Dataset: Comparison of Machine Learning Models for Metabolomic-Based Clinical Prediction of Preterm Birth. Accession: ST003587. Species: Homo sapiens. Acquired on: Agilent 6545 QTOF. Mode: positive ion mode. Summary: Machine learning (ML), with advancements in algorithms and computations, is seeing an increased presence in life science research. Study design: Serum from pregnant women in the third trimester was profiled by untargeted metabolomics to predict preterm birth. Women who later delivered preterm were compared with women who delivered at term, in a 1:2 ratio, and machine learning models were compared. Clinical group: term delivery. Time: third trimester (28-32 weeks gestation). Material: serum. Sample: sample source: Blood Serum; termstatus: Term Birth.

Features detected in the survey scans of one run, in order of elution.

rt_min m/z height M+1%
5.03 969.571 6.0e2 -
5.03 701.392 8.2e2 -
5.04 858.504 5.8e2 -
5.04 824.480 5.7e2 -
5.05 111.080 3.3e3 9
5.05 114.091 1.4e3 -
5.05 817.482 1.0e3 -
5.05 747.438 6.6e2 -
5.05 171.101 6.4e2 -
5.05 153.090 1.3e3 -
5.05 823.485 7.8e2 -
5.05 802.479 6.1e2 -
5.07 344.253 2.1e3 20
5.07 155.070 8.0e2 -
5.07 158.063 6.8e2 -
5.07 219.098 2.1e3 18
5.07 872.012 1.5e3 57
5.07 361.182 1.3e3 -
5.07 299.145 7.3e2 -
5.08 401.176 1.3e3 -
5.08 244.107 8.6e2 -
5.08 823.986 6.8e2 -
5.08 135.080 6.1e2 -
5.08 199.094 3.6e3 -
5.08 297.179 1.4e3 -
5.08 201.111 8.6e2 -
5.08 263.085 7.7e2 -
5.09 149.551 1.1e3 -
5.09 188.070 7.2e2 -
5.09 927.547 1.7e3 84
5.09 317.156 1.5e3 -
5.09 509.291 1.1e3 26
5.09 266.174 6.0e2 -
5.10 335.137 2.3e3 -
5.10 124.557 1.3e3 -
5.10 177.089 1.3e3 -
5.10 279.083 1.1e3 -
5.10 359.166 7.4e2 -
5.10 879.019 6.1e2 75
5.10 251.184 2.6e3 14
5.10 145.070 1.5e3 -
5.10 212.059 9.1e2 -
5.10 934.552 7.1e2 74
5.11 384.203 1.4e3 42
5.11 983.081 1.2e3 133
5.12 189.088 3.3e3 11
5.12 213.146 1.9e3 -
5.12 150.089 9.2e2 -
5.12 167.106 6.0e2 -
5.12 104.043 8.0e2 -
5.13 879.520 6.1e2 -
5.14 267.994 1.0e3 -
5.14 483.292 7.9e2 -
5.15 232.985 2.5e3 -
5.15 253.140 1.2e3 -
5.15 125.096 7.4e2 -
5.15 228.120 5.8e2 -
5.15 674.255 5.8e2 67
5.16 663.265 6.4e2 -
5.17 157.133 1.9e3 -
5.17 247.094 1.6e3 -
5.18 163.549 9.2e2 -
5.18 297.179 2.4e3 20
5.18 249.109 1.8e3 -
5.18 256.165 1.5e3 19
5.18 287.145 9.8e2 -
5.19 406.215 1.3e3 46
5.19 131.085 6.1e2 -
5.20 240.120 1.6e3 -
5.20 313.125 9.6e2 -
5.20 249.078 7.1e2 -
5.20 164.104 1.5e3 -
5.21 267.156 1.5e3 -
5.21 436.258 9.1e2 -
5.21 553.318 7.3e2 -
5.21 222.110 5.7e2 -
5.21 405.207 1.2e3 -
5.22 107.512 1.2e3 -
5.22 188.083 8.2e2 -
5.22 128.026 7.0e2 -
5.23 207.099 4.3e3 10
5.23 135.044 2.1e3 -
5.23 263.124 2.1e3 18
5.24 252.127 1.6e3 -
5.24 194.117 1.2e3 -
5.24 249.132 7.1e2 -
5.24 291.111 3.2e3 -
5.25 217.106 1.2e3 -
5.25 403.192 1.1e3 -
5.25 731.757 6.8e2 -
5.25 266.174 1.2e3 -
5.25 131.107 5.8e2 -
5.26 720.766 4.3e3 61
5.26 698.784 4.2e3 69
5.26 717.757 4.1e3 73
5.26 317.192 3.2e3 -
5.26 255.120 2.4e3 17
5.26 135.080 1.3e3 -
5.26 312.143 1.1e3 -
5.26 728.749 7.2e2 63
